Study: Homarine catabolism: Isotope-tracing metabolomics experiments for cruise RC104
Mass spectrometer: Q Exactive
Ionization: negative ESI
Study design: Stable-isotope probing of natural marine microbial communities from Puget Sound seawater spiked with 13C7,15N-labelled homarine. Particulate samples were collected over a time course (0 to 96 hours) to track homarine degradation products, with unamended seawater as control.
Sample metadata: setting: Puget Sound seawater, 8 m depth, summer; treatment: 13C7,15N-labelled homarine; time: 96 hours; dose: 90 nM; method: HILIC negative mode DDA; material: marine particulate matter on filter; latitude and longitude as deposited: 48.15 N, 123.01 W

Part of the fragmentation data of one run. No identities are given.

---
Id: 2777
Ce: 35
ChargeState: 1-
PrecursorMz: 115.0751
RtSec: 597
MZ: [115.075,78.918,71.013,69.888,72.953,72.878,107.068]
height: [100,64,17,8,8,7,7]

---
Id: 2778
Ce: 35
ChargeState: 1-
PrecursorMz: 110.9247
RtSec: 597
MZ: [110.925,58.029,68.013,93.885]
height: [100,1,1,1]

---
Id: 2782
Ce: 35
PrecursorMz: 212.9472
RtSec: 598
MZ: [64.969,212.948,149.115,94.980,63.961,147.100,142.004,155.001,141.000,170.936]
height: [100,92,61,52,45,37,23,22,17,16]

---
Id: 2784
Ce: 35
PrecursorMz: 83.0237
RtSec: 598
MZ: [83.024,66.958,62.965,71.934,58.069]
height: [100,6,1,1,1]

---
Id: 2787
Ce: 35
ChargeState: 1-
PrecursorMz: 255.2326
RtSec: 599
MZ: [255.232,78.918,152.995,80.915,218.210,216.941,198.864,198.953,224.880,182.870]
height: [100,4,3,2,2,1,1,1,1,1]

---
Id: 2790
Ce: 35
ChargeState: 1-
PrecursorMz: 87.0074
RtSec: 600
MZ: [87.007,55.978,59.104,75.253]
height: [100,13,12,12]

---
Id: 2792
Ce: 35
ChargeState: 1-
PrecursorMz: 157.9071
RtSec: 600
MZ: [61.987,157.907,92.049,78.918,96.975]
height: [100,74,5,4,2]

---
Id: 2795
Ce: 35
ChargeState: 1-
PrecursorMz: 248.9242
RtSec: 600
MZ: [212.948,94.980,210.941,170.936,176.971,154.915,138.910,156.912,70.945,132.990]
height: [100,23,10,6,6,3,3,3,2,2]

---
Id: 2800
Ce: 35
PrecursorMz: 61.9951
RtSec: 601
MZ: [61.987,61.995]
height: [100,15]

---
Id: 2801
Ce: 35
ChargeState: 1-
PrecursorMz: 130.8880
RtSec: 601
MZ: [130.888,89.013]
height: [100,1]

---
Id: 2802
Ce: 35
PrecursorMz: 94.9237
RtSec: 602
MZ: [76.969,94.924,79.956]
height: [100,6,5]

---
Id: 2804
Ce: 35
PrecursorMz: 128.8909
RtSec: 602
MZ: [128.891]
height: [100]
